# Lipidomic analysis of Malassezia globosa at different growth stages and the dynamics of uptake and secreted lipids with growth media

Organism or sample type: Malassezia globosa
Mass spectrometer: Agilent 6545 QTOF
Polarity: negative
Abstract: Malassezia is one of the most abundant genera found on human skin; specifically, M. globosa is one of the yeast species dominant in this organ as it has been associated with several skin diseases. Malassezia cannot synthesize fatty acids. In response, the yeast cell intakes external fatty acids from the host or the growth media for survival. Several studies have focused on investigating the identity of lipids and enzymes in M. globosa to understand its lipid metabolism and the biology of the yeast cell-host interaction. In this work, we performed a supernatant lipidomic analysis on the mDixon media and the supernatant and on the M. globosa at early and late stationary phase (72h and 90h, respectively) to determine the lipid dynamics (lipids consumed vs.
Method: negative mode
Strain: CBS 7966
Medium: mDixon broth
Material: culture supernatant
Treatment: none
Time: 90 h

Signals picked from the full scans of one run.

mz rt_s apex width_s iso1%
337.207 453 1.7e3 4 35
139.008 453 1.6e3 3 -
635.509 453 1.5e3 3 -
395.263 453 1.4e3 3 -
469.262 453 1.4e3 8 -
481.335 453 1.3e3 3 -
381.175 453 1.1e3 2 -
871.761 453 9.9e2 2 39
149.009 453 1.6e3 3 -
443.304 453 1.0e3 4 -
669.580 454 1.1e3 3 44
439.273 454 1.1e3 5 -
443.265 454 9.2e2 6 -
418.325 454 1.3e3 5 -
750.531 454 1.2e3 3 57
416.326 454 9.9e2 5 -
655.160 454 9.6e2 2 -
140.025 455 9.8e2 2 -
218.031 457 1.3e3 5 -
221.024 457 9.9e2 6 -
805.985 457 9.6e2 11 -
246.026 458 1.2e3 7 -
147.008 459 2.2e3 4 -
132.923 461 1.4e3 2 -
231.012 461 9.4e2 9 -
103.002 462 1.6e3 3 -
159.022 463 9.4e2 5 -
247.024 463 1.2e3 12 -
234.026 464 1.4e3 1 -
728.537 464 9.9e2 3 -
175.021 464 1.7e3 18 -
104.021 464 1.1e3 3 -
337.208 464 9.1e2 2 -
116.025 465 1.6e3 2 -
485.316 465 1.0e3 11 -
128.002 467 1.2e3 3 -
269.249 467 1.0e3 4 -
248.025 467 1.7e3 18 -
128.998 467 9.2e2 1 -
561.233 468 1.3e3 3 -
559.236 469 2.4e3 3 -
247.023 469 1.3e3 3 -
169.834 469 9.2e2 12 -
234.026 470 1.4e3 4 -
156.014 471 1.1e3 5 -
146.012 471 1.5e3 2 -
530.320 472 9.2e2 5 -
247.027 472 1.5e3 7 -
725.644 473 1.5e3 21 -
168.836 474 1.4e3 8 -
813.601 475 9.8e2 7 -
281.249 475 1.5e3 6 -
161.005 475 1.3e3 2 -
231.015 475 1.1e3 4 -
103.002 476 1.3e3 4 -
123.902 476 1.9e3 4 -
170.833 476 2.3e3 7 -
605.408 476 1.0e3 4 -
747.619 477 1.3e3 12 -
247.024 477 1.1e3 6 -
192.015 477 9.2e2 4 -
128.001 478 9.1e2 11 -
245.030 478 9.5e2 8 -
269.250 478 1.5e3 2 -
231.012 478 1.2e3 11 -
263.035 478 1.1e3 2 -
207.010 478 9.1e2 3 -
585.252 479 1.2e3 4 -
232.012 479 1.8e3 5 -
107.025 480 1.1e3 9 -
335.014 480 9.6e2 1 -
262.039 481 9.5e2 6 -
220.028 481 1.0e3 5 -
136.863 481 1.6e3 7 -
189.022 481 1.0e3 2 -
149.005 481 9.7e2 6 -
765.569 482 2.5e3 4 50
174.828 483 1.3e3 2 -
218.031 484 1.5e3 4 -
246.065 484 9.2e2 3 -
206.014 484 1.1e3 9 -
249.021 485 2.1e3 9 -
132.013 486 1.7e3 6 -
230.014 486 1.1e3 3 -
190.019 486 1.2e3 3 -
732.525 487 9.9e2 2 -
737.165 488 9.1e2 13 70
177.016 490 1.2e3 3 -
709.152 490 1.1e3 17 -
443.352 491 1.0e3 4 -
191.016 491 1.8e3 6 -
1036.993 491 9.0e2 3 -
245.030 492 9.8e2 3 -
109.041 493 1.0e3 5 -
148.008 494 1.2e3 2 -
176.020 495 1.1e3 3 -
113.003 496 1.7e3 16 -
221.009 496 9.7e2 3 -
112.006 497 1.4e3 4 -
231.013 497 1.2e3 4 -
159.032 498 9.6e2 9 -
245.029 498 9.2e2 11 -
143.901 498 1.6e3 5 -
247.025 498 1.5e3 30 -
217.035 499 1.0e3 9 -
104.997 500 1.3e3 4 -
201.023 500 2.2e3 4 -
168.836 500 1.3e3 25 -
182.988 501 1.9e3 19 -
221.024 501 9.5e2 5 -
708.522 502 1.6e3 3 -
709.527 502 1.5e3 3 36
104.021 502 9.1e2 4 -
146.012 503 1.6e3 3 -
746.616 503 1.2e3 7 -
174.828 503 9.4e2 8 -
177.016 504 9.7e2 9 -
172.830 504 1.7e3 12 -
174.025 505 1.5e3 10 -
262.038 505 9.4e2 4 -
186.007 505 1.6e3 14 -
189.022 506 9.5e2 7 -
187.004 506 2.1e3 29 -
148.008 508 1.6e3 2 -
104.997 508 1.3e3 8 -
159.021 509 1.1e3 4 -
177.003 509 9.7e2 3 -
249.022 509 2.0e3 17 -
234.026 509 1.2e3 5 -
176.020 510 1.0e3 14 -
219.029 511 1.6e3 4 -
129.021 511 2.0e3 7 -
530.322 511 1.0e3 2 -
246.027 512 1.5e3 11 -
128.998 512 1.3e3 5 -
107.025 513 1.4e3 1 -
218.929 513 1.3e3 10 -
109.040 513 1.0e3 2 -
235.023 514 1.4e3 3 -
230.015 514 1.0e3 2 -
207.011 514 1.0e3 2 -
233.028 515 9.2e2 2 -
797.169 515 9.2e2 4 -
263.035 515 1.2e3 1 -
485.318 515 1.0e3 2 -
206.015 515 9.2e2 5 -
231.013 516 1.1e3 5 -
233.009 516 2.0e3 15 -
156.014 517 1.1e3 4 -
207.010 517 1.1e3 3 -
265.148 517 9.2e2 4 -
247.025 518 1.2e3 11 -
444.284 519 1.2e3 5 -
459.279 520 1.3e3 5 -
239.060 520 2.3e3 3 -
451.294 520 1.6e3 6 49
139.007 520 1.2e3 6 -
337.206 520 9.1e2 5 -
313.080 521 2.0e3 3 23
132.923 521 1.6e3 5 -
460.333 521 9.8e2 5 -
416.327 521 9.3e2 3 -
489.280 521 9.1e2 2 -
442.286 521 2.2e3 4 -
223.029 521 1.5e3 3 -
149.008 521 1.3e3 1 -
746.615 521 1.1e3 3 -
459.328 521 1.9e3 5 -
486.293 521 1.7e3 6 -
479.358 521 1.6e3 3 42
470.281 521 1.4e3 5 -
465.343 521 9.8e2 4 -
417.323 522 1.9e3 4 -
297.047 522 1.2e3 2 -
415.270 522 1.1e3 5 -
458.281 522 1.0e3 5 -
471.278 522 1.6e3 6 -
457.300 522 9.9e2 3 -
247.024 524 1.3e3 4 -
104.021 524 1.1e3 1 -
247.062 524 9.8e2 7 -
156.014 524 1.4e3 4 -
248.025 525 1.5e3 4 -
245.030 525 9.9e2 4 -
982.990 525 2.3e3 8 33
201.023 526 1.7e3 8 -
177.016 526 9.4e2 5 -
220.028 527 1.1e3 3 -
174.024 528 1.5e3 5 -
710.538 528 1.3e3 4 49
489.314 528 9.3e2 3 -
159.022 529 1.1e3 5 -
530.321 529 9.9e2 7 -
531.318 529 1.4e3 9 -
128.999 529 1.0e3 6 -
169.834 530 9.6e2 6 -
645.512 530 1.2e3 4 -
417.323 531 2.4e3 5 -
293.179 531 1.7e3 6 -
105.017 531 1.5e3 12 -
